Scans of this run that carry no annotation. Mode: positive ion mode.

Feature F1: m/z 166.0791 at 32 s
dominant (above 25% of base peak): 120.0793
intermediate (5-25%): 149.0569
minor (below 5%): 131.0515 154.0589 130.0257 121.0982 139.0779 142.9958 148.1096 137.0946

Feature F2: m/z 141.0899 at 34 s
dominant (above 25% of base peak): 141.0899 97.0625
intermediate (5-25%): 123.0777 95.0459 122.0256 97.0289 98.0812 113.0526 133.0557 99.9318

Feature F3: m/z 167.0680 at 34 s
dominant (above 25% of base peak): 167.0678 120.0794
intermediate (5-25%): 84.9580 123.0371 121.0990 139.0326 136.9272
minor (below 5%): 138.0662 149.0967 151.0372

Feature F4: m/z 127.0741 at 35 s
dominant (above 25% of base peak): 127.0752 81.0649 99.0821
intermediate (5-25%): 85.0239 109.0619 83.0463 109.0284 81.0303 79.0529 102.9674

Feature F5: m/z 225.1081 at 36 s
dominant (above 25% of base peak): 225.1074
intermediate (5-25%): 206.0822 139.0432 186.0787 123.1211 125.0672 172.9514 139.1115 136.9342 144.9590

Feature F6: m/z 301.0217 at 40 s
dominant (above 25% of base peak): 221.0571 186.0907
intermediate (5-25%): 185.0809 222.0623 223.0580 299.1339 169.0619 187.0916 157.0854 219.0555

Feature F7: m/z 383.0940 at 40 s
dominant (above 25% of base peak): 383.0971
intermediate (5-25%): 228.0915 203.0487 199.0957 225.1080 237.0760 239.0933 252.0694 162.0764 224.0903

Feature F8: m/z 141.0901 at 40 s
dominant (above 25% of base peak): 97.0616 141.0897
intermediate (5-25%): 97.9850 123.0771 122.0074 124.0350 126.0432 116.9656
minor (below 5%): 98.0653 111.0187

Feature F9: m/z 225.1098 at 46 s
dominant (above 25% of base peak): 225.1108
intermediate (5-25%): 160.0583 137.0915 136.9304 149.0619 191.0232 171.0825 209.0815 98.9823 181.0841

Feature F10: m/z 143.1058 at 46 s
dominant (above 25% of base peak): 143.1063 125.0952 107.0831
intermediate (5-25%): 97.0981 85.0626 83.0826
minor (below 5%): 126.1039 108.0890 124.0356 111.0380

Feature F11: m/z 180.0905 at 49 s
dominant (above 25% of base peak): 171.0855 180.0895
intermediate (5-25%): 143.1043 168.0737 167.0445 136.9324 122.0564 137.0287 163.1148 164.0717

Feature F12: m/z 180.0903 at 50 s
dominant (above 25% of base peak): 171.0853 180.0917
intermediate (5-25%): 162.0810 107.0455 144.0659 143.1043 151.0686 143.8444 161.0500 170.0561

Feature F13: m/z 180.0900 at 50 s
dominant (above 25% of base peak): 171.0854 180.0886
intermediate (5-25%): 143.1058 162.0777 127.0489 169.0444 144.0643
minor (below 5%): 125.0930 107.0827 118.0456

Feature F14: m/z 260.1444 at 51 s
dominant (above 25% of base peak): 180.0879 171.0850 143.1065
intermediate (5-25%): 199.0643 95.0871 223.1311 109.0298 181.0509 215.0711 243.1432

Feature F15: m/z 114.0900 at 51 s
dominant (above 25% of base peak): 114.0907
minor (below 5%): 111.0542

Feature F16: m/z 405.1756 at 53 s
dominant (above 25% of base peak): 245.0680 223.1353 167.0702 199.0634 263.0789 217.0748 181.0546
intermediate (5-25%): 359.1695 312.1628 224.1403

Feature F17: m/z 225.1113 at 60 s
dominant (above 25% of base peak): 225.1097
intermediate (5-25%): 136.9322 207.0694 207.1010 107.0796 179.0010 209.0418 172.0378 113.0581 139.0374

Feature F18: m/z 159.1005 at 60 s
dominant (above 25% of base peak): 141.0913 97.0638
intermediate (5-25%): 159.0995 99.0847 81.0666 114.0945
minor (below 5%): 124.0458 123.0774 111.0746 131.0376

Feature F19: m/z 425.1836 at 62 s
dominant (above 25% of base peak): 425.1775 225.1094
intermediate (5-25%): 291.0864 267.1127 269.0965 181.0875 359.0137 299.0846 303.0217 265.0973

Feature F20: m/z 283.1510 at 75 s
dominant (above 25% of base peak): 283.1524
intermediate (5-25%): 239.0549 224.0943 250.1856 100.0799 178.0356 183.0667 281.1226 264.1328 128.0404

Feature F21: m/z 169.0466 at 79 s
dominant (above 25% of base peak): 169.0482 141.0547
intermediate (5-25%): 109.0273 126.0333 81.0675 110.0714 129.0357 120.0335 133.0611 146.0354

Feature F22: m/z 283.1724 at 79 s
dominant (above 25% of base peak): 265.1420 133.0855 177.1132 182.0719 185.1009 225.1233 149.1937 257.0775 266.1313 267.1168

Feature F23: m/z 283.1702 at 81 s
dominant (above 25% of base peak): 89.0613 168.1133 265.1462 109.0232 105.0698 235.0954 207.0776 177.1081 225.0864 133.0870

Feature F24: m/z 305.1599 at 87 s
dominant (above 25% of base peak): 305.1562 137.0581
intermediate (5-25%): 122.0354 138.0639
minor (below 5%): 205.0708 229.0430 295.0833 95.0832 195.0807 203.0744

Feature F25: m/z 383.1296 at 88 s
dominant (above 25% of base peak): 383.1331 223.0962
intermediate (5-25%): 183.0956 181.0880 173.0887 169.0515 224.0999 219.0678 187.1232 220.0714

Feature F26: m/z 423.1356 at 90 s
dominant (above 25% of base peak): 291.0878 223.0957 139.0348 123.0415
intermediate (5-25%): 292.0925 165.0512 225.1109 193.0944 153.0597 277.1202

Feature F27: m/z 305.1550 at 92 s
dominant (above 25% of base peak): 305.1566 137.0587
minor (below 5%): 222.0729 138.0567 94.0472 122.0327 245.0773 297.9409 207.0010 127.0445

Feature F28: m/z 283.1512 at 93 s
dominant (above 25% of base peak): 283.1521 89.0576
intermediate (5-25%): 133.0867 161.0600 244.0542 223.0273 107.0745 125.0535 182.0610 190.0881

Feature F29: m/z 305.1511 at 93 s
dominant (above 25% of base peak): 137.0595
intermediate (5-25%): 138.0623 147.0419 241.0926 229.0858 286.1218 269.1323 214.8577 157.0319 258.1705

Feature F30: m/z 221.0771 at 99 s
dominant (above 25% of base peak): 221.0780
intermediate (5-25%): 209.1093 79.0536 171.0313 95.0842 137.0606 85.0628 129.0511 131.9964 189.0764

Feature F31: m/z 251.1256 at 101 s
dominant (above 25% of base peak): 251.1268
intermediate (5-25%): 161.0673 207.0999 197.1126 216.0634 228.0510 135.0430 224.0006 239.0721 175.0729

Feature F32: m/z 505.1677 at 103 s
dominant (above 25% of base peak): 505.1728
intermediate (5-25%): 203.0504 185.0839 234.0823 387.1590 190.0835 487.2153 501.1627 185.1139 183.0603

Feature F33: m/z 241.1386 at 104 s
dominant (above 25% of base peak): 241.1385
intermediate (5-25%): 167.1086 167.0456 142.0433 93.0691 125.0581 201.9747 225.1124 131.0750 143.1044

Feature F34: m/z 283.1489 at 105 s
dominant (above 25% of base peak): 283.1481
intermediate (5-25%): 281.1347 133.0828 199.0256 184.0780 87.0420 110.9716 182.0738 265.1884 274.1460

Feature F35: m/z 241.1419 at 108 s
dominant (above 25% of base peak): 241.1403
intermediate (5-25%): 205.1198 181.0519 199.0276 203.0872 185.9828 172.1105 219.0706 201.2470 223.0942

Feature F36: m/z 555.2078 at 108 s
dominant (above 25% of base peak): 209.0788
intermediate (5-25%): 210.0830 369.1172 297.1353 177.0894 282.1134 252.1393 255.0549 272.0705 379.1185

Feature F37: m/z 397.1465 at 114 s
dominant (above 25% of base peak): 209.0785 397.1514
intermediate (5-25%): 213.1143 211.0975 395.1221 185.0402 186.0948 286.1523 138.0609 235.0932

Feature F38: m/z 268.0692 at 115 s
dominant (above 25% of base peak): 259.0615 247.1053 250.1533 139.0714 166.1240 230.2137 251.1229 231.1425 245.0465 133.0653

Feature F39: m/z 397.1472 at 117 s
dominant (above 25% of base peak): 397.1448
intermediate (5-25%): 223.0950 167.0692 185.0775 209.0804 234.0892 183.1183 199.0618 380.1827 192.0522

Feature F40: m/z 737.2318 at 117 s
dominant (above 25% of base peak): 498.1515
intermediate (5-25%): 501.1501 185.0850 503.1613 397.1446 123.0437 337.0548 518.1359 400.0481 261.1746

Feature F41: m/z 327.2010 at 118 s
dominant (above 25% of base peak): 327.2046 89.0565 133.0845 177.1157
intermediate (5-25%): 325.1596 268.0736 309.1364 239.1498 134.0890 185.0765

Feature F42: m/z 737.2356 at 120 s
dominant (above 25% of base peak): 498.1503 498.6518
intermediate (5-25%): 185.0803 499.1569 517.1180 499.6513 501.1633 189.0079 186.0829 228.0940

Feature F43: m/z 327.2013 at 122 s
dominant (above 25% of base peak): 327.1982 133.0825 89.0586 177.1104
intermediate (5-25%): 325.1660 283.1656 221.1396 87.0465 133.1054 266.1183

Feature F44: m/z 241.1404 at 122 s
dominant (above 25% of base peak): 241.1403
intermediate (5-25%): 184.0746 221.0651 160.0571 207.1057 145.0461 168.0507 131.0892 230.0586 123.0847

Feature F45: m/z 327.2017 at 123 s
dominant (above 25% of base peak): 327.1984 133.0850 89.0574 325.1620 177.1110
intermediate (5-25%): 221.1364 307.1496 229.0763 107.0438 90.0611

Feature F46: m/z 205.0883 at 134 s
dominant (above 25% of base peak): 205.0903
intermediate (5-25%): 183.0752 173.0665
minor (below 5%): 183.1098 163.0539 152.0788 141.0747 160.0312 195.0654 116.9844

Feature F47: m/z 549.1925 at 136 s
dominant (above 25% of base peak): 549.1931
intermediate (5-25%): 323.1439 281.1310 283.1512 85.0278 321.1170 307.1118 547.1921 241.1712 189.0560

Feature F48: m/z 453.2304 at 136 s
dominant (above 25% of base peak): 453.2280 435.2146 267.1570
intermediate (5-25%): 451.2157 436.2286 435.2508 269.1336 120.0720 205.0855 437.1826

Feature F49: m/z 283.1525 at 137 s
dominant (above 25% of base peak): 283.1516
intermediate (5-25%): 265.1474 281.1375 251.0889 123.0795
minor (below 5%): 260.0869 99.0428 137.0613 225.1148 135.0820

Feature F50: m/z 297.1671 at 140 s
dominant (above 25% of base peak): 297.1670
intermediate (5-25%): 245.1178 203.0702 181.0484 295.1500 250.1488 276.0842 175.0746 250.1315 99.0417

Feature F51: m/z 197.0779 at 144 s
dominant (above 25% of base peak): 197.0800
intermediate (5-25%): 154.0477 109.0613 95.0878 139.9978 133.0625 85.0987 186.9985 120.9517 128.0473

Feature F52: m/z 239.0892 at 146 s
dominant (above 25% of base peak): 239.0864
intermediate (5-25%): 220.0978 223.1606 179.0790 95.0520 192.0509 221.0829 195.1036 83.0320 152.0592

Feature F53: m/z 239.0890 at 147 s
dominant (above 25% of base peak): 239.0868
intermediate (5-25%): 111.0815 180.1117 223.1324 121.0970 228.0985 152.0617 160.0701 123.0457 150.0632

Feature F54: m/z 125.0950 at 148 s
dominant (above 25% of base peak): 125.0939
intermediate (5-25%): 79.0519 107.0827 84.9626 83.0944 97.1007
minor (below 5%): 81.0667

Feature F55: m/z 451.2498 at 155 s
dominant (above 25% of base peak): 451.2479
intermediate (5-25%): 227.0880 209.0757 155.0680 156.0756 167.0780
minor (below 5%): 151.0733 161.0564 177.0509 116.0685

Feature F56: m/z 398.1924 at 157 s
dominant (above 25% of base peak): 266.1490 248.1422
intermediate (5-25%): 398.1883 150.0637 396.1707 267.1543 315.0829 363.1811 293.1574 380.1911

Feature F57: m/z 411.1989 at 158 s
dominant (above 25% of base peak): 411.1990 409.2164 409.1788
intermediate (5-25%): 227.0909 179.1064 159.0864 318.1183 220.1361 319.1155 185.1133

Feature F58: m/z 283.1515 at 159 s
dominant (above 25% of base peak): 123.0404 283.1546 267.1745
intermediate (5-25%): 156.0089 281.1342 167.0631 265.1443 173.1114 135.0787 152.0690

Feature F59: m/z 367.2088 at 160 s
dominant (above 25% of base peak): 367.2082 236.1372
intermediate (5-25%): 218.1259 365.1953 237.1470 365.1560 351.2103 183.1015 350.1713 349.1911

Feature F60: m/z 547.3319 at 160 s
dominant (above 25% of base peak): 547.3364 133.0840 89.0572 177.1127
intermediate (5-25%): 221.1397 265.1662 175.0969 267.1533 327.2021 353.2146

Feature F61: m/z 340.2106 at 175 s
dominant (above 25% of base peak): 89.0577 133.0843 124.0798
intermediate (5-25%): 175.1182 146.0932 134.0873 131.0484 333.1472 177.1088 172.0744

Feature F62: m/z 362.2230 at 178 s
dominant (above 25% of base peak): 133.0855 89.0586 177.1134
intermediate (5-25%): 155.0991 124.0796 146.0935 199.1264 221.1394 102.0662 327.2116

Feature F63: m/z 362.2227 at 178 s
dominant (above 25% of base peak): 133.0852 89.0580 177.1118 155.0982 124.0809
intermediate (5-25%): 102.0657 80.0525 168.1043 221.1409 199.1252

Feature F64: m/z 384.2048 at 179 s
dominant (above 25% of base peak): 384.2037
intermediate (5-25%): 382.1902 133.0840 144.0778 195.1049 319.0913 382.2264 167.1044 381.7008 225.1061

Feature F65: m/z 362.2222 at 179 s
dominant (above 25% of base peak): 133.0836 89.0587 177.1127 155.0991
intermediate (5-25%): 102.0640 146.0950 87.0414 325.1662 343.1400 327.1697

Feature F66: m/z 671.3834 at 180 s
dominant (above 25% of base peak): 671.3858
minor (below 5%): 181.0471 409.2211 351.1742 668.4300 523.7531 475.1630 335.1417 349.1619 335.1986

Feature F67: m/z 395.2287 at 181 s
dominant (above 25% of base peak): 89.0578 133.0843 144.0775 166.0892 393.2214 393.1870 124.0791 188.1046
intermediate (5-25%): 177.1107 210.1183

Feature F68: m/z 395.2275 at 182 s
dominant (above 25% of base peak): 144.0755 133.0833 89.0580 262.1544 166.0889 177.1139 393.1890 393.2202 188.1011
intermediate (5-25%): 155.0999

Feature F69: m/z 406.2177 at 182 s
dominant (above 25% of base peak): 406.2187
intermediate (5-25%): 403.7088 166.0897 188.1040 89.0573
minor (below 5%): 133.0843 177.1132 210.1145 381.6945 395.2309

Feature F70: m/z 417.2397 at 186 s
dominant (above 25% of base peak): 133.0822 89.0582 144.0757 166.0883 167.0685 181.0506 177.1120 210.1161 387.1429 188.1028

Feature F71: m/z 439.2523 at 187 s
dominant (above 25% of base peak): 133.0840 89.0571 166.0894 144.0753 177.1117 188.1019 437.2307 221.1387 437.2437 155.0989

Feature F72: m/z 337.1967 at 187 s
dominant (above 25% of base peak): 337.1980
intermediate (5-25%): 267.0906 335.1840 221.0808 250.1074 99.0433 319.1849 107.0917 335.1456 201.0794

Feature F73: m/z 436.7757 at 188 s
dominant (above 25% of base peak): 89.0587 435.2412 133.0847 177.1127 155.1006
intermediate (5-25%): 188.1049 243.1503 199.1232 166.0904 221.1402

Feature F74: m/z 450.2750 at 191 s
dominant (above 25% of base peak): 133.0850 89.0579 177.1117 155.0990
intermediate (5-25%): 102.0651 221.1401 124.0796 146.0916 199.1232 134.0886

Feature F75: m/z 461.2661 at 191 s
dominant (above 25% of base peak): 89.0581 133.0851 177.1117 166.0881 188.1044 221.1365 210.1167 144.0737 254.1373
intermediate (5-25%): 87.0410

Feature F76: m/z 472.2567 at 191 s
dominant (above 25% of base peak): 472.2560
intermediate (5-25%): 469.2495 469.7476 188.1018 166.0889 210.1157 470.2596 89.0581 461.2643 133.0803

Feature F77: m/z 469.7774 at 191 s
dominant (above 25% of base peak): 467.2607 468.2604 89.0562 133.0853 461.2661
intermediate (5-25%): 210.1176 461.7693 177.1116 254.1400 166.0885

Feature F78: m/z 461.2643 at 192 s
dominant (above 25% of base peak): 89.0564 166.0887 133.0850 188.1021 144.0739 199.1281 254.1430 177.1101 80.0516
intermediate (5-25%): 210.1177

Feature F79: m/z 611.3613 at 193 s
dominant (above 25% of base peak): 611.3642
intermediate (5-25%): 609.2431 609.3271 609.2794 221.0799 184.0733 151.0370 352.1800 265.1461 325.1007

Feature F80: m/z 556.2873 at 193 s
dominant (above 25% of base peak): 184.0708 556.2889 553.3025 554.2903
intermediate (5-25%): 309.1359 125.0015 291.1037 179.0709 221.0815 311.1161

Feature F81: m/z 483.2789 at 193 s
dominant (above 25% of base peak): 133.0859 89.0577 166.0901 177.1128 221.1374 144.0770 188.1003 210.1156 481.2477
intermediate (5-25%): 87.0429

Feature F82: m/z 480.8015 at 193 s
dominant (above 25% of base peak): 133.0853 177.1111 89.0577 166.0895 210.1154 188.1026 199.1242 221.1383
intermediate (5-25%): 479.2475 131.0663

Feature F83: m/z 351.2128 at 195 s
dominant (above 25% of base peak): 351.2149
intermediate (5-25%): 349.1958 349.1618 333.2030
minor (below 5%): 235.0958 167.0678 149.0910 266.0964 209.1205 209.1391

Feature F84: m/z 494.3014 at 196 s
dominant (above 25% of base peak): 133.0848 177.1118 89.0567 155.0977 199.1252
intermediate (5-25%): 221.1397 124.0808 80.0520 243.1535 102.0664

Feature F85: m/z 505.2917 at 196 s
dominant (above 25% of base peak): 89.0582 133.0841 188.1035 177.1130 232.1282
intermediate (5-25%): 166.0898 144.0774 210.1148 131.0712 243.1494

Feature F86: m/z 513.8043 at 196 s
dominant (above 25% of base peak): 89.0572 505.2936 166.0902 133.0849 210.1155 232.1310 505.7927 177.1113 144.0781 511.3200

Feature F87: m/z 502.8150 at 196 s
dominant (above 25% of base peak): 133.0839 89.0567 144.0757 166.0895 177.1087 265.1734 221.1384
intermediate (5-25%): 188.1020 501.2588 243.1555

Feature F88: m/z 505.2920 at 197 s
dominant (above 25% of base peak): 89.0580 166.0889 144.0758 133.0825 188.1011 177.1115 210.1193
intermediate (5-25%): 503.2557 131.0718 281.1750

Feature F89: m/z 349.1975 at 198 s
dominant (above 25% of base peak): 349.1986
intermediate (5-25%): 347.1797 347.1425 127.0793 248.1114 166.0818 81.0663 195.0728 221.1229 107.0857

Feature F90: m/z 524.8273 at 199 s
dominant (above 25% of base peak): 89.0581 133.0868 523.2629 155.0985 221.1387 177.1118 144.0751 188.1005 199.1276 166.0890

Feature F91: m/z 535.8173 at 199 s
dominant (above 25% of base peak): 535.8128 527.3079 133.0839 89.0579 527.8072 533.2560 166.0894 177.1150 534.2750 232.1243

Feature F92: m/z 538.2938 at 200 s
dominant (above 25% of base peak): 538.2966 536.3096
intermediate (5-25%): 535.2900 133.0870 166.0889 89.0580 184.0797 535.7750 210.1120 165.0907

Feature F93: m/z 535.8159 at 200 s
dominant (above 25% of base peak): 177.1112 527.3076 89.0573 133.0851 534.2039 533.2761 223.1590 519.2500 527.8041 221.1374

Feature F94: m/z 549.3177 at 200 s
dominant (above 25% of base peak): 133.0843 89.0584 188.1041 166.0886 232.1280 144.0768 177.1105 210.1136
intermediate (5-25%): 221.1365 155.0981

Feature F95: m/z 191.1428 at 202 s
dominant (above 25% of base peak): 133.1002 191.1403
intermediate (5-25%): 149.1293 137.0946 163.1462 145.1045 135.0821 117.0709 146.9934 182.0767

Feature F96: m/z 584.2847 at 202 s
dominant (above 25% of base peak): 582.3205 184.0717 584.2827
intermediate (5-25%): 581.3577 581.2904 185.0732
minor (below 5%): 137.0630 133.0844 124.9935 149.0570

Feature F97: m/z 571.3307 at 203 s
dominant (above 25% of base peak): 184.0722 133.0838 89.0582
intermediate (5-25%): 177.1112 210.1175 188.1053 569.3273 232.1271 254.1423 166.0888

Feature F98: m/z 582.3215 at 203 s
dominant (above 25% of base peak): 582.3240 184.0722
intermediate (5-25%): 579.3195 571.3317 579.8347 580.3413 209.0825 133.0904 166.0860 571.8307

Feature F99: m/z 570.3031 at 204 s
dominant (above 25% of base peak): 184.0719 570.3045
intermediate (5-25%): 567.3111 568.3224 133.0867 89.0579 185.0713
minor (below 5%): 124.9988 177.1100 254.1436

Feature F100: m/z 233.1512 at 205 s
dominant (above 25% of base peak): 233.1490
intermediate (5-25%): 152.0362 209.0867 133.0471 157.0889 215.1383 152.0584 143.0749 169.0835 139.0192

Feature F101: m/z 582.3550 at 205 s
dominant (above 25% of base peak): 133.0849 177.1109 89.0580 221.1400 184.0709
intermediate (5-25%): 199.1253 243.1490 124.0773 265.1667 155.0974

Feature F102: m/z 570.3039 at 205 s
dominant (above 25% of base peak): 184.0731 570.3005
intermediate (5-25%): 567.3175 185.0782 568.2866 359.1608 568.3297 153.0549 189.0923 221.1133

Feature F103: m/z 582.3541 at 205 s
dominant (above 25% of base peak): 133.0856 177.1120 89.0571 221.1376 155.0986 199.1244
intermediate (5-25%): 184.0736 579.3127 580.3446 168.1055

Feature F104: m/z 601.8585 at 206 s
dominant (above 25% of base peak): 601.8585 593.3431 177.1134 593.8422 133.0888 599.3143 599.2747 250.1259 89.0599 193.0812

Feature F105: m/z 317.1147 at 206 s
dominant (above 25% of base peak): 107.0473 317.1163 201.0044 291.0349 251.0922
intermediate (5-25%): 125.0944 185.0421 147.0823 249.0237 158.9988

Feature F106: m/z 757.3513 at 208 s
dominant (above 25% of base peak): 415.2339 245.1391 227.1292 433.2429
intermediate (5-25%): 171.1001 391.2065 181.0470 397.2208 189.1137 246.1458

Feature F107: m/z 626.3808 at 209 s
dominant (above 25% of base peak): 623.0314 624.0297
intermediate (5-25%): 133.0840 89.0571 243.1542 221.1386 622.0181 199.1263 177.1130 131.0682

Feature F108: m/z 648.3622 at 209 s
dominant (above 25% of base peak): 648.3588 645.8801
intermediate (5-25%): 646.3793 645.3429 637.3732 365.1962 221.1506 89.0568 337.2002 637.8849

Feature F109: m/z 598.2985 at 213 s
dominant (above 25% of base peak): 184.0728 598.2981
intermediate (5-25%): 595.3392 124.9980 596.3597
minor (below 5%): 185.0757 186.0766 596.2952 564.3192 89.0594

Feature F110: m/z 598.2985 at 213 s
dominant (above 25% of base peak): 598.2989 184.0726
intermediate (5-25%): 595.3484 596.3472 185.0777
minor (below 5%): 124.9975 86.0940 595.2957 299.1067 596.2826

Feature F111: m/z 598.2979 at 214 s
dominant (above 25% of base peak): 184.0729 598.2996
intermediate (5-25%): 595.3401 596.3444 185.0768
minor (below 5%): 299.1115 595.2696 124.9976 131.0675 567.2386

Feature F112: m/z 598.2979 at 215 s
dominant (above 25% of base peak): 184.0729 598.3015
intermediate (5-25%): 595.3438 596.3456 185.0763
minor (below 5%): 595.2286 596.3038 125.0956 363.1767 125.0032

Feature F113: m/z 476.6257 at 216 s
dominant (above 25% of base peak): 133.0855 102.0672 89.0582 177.1111 124.0784 155.0995 441.2098 133.0666 199.1246
intermediate (5-25%): 80.0521

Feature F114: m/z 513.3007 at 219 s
dominant (above 25% of base peak): 133.0849 89.0566 177.1143 511.2585
intermediate (5-25%): 511.3179 168.1036 199.1203 209.1484 124.0823 229.1843

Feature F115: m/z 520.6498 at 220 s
dominant (above 25% of base peak): 133.0853 89.0575 124.0802 177.1123 80.0524 221.1346 291.1472 155.0998
intermediate (5-25%): 199.1267 102.0656

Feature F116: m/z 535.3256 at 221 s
dominant (above 25% of base peak): 133.0852 177.1116 533.3079 89.0571 146.0907 221.1386
intermediate (5-25%): 124.0811 199.1255 533.2620 251.1598

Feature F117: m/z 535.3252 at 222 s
dominant (above 25% of base peak): 535.3217 533.2893 146.0942 133.0806 80.0518
intermediate (5-25%): 221.1416 165.0841 199.1254 89.0572 155.1002

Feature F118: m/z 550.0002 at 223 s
dominant (above 25% of base peak): 133.0853 547.2639 199.1233 177.1098 124.0794 89.0560 547.3230 155.0977 493.2738 102.0662
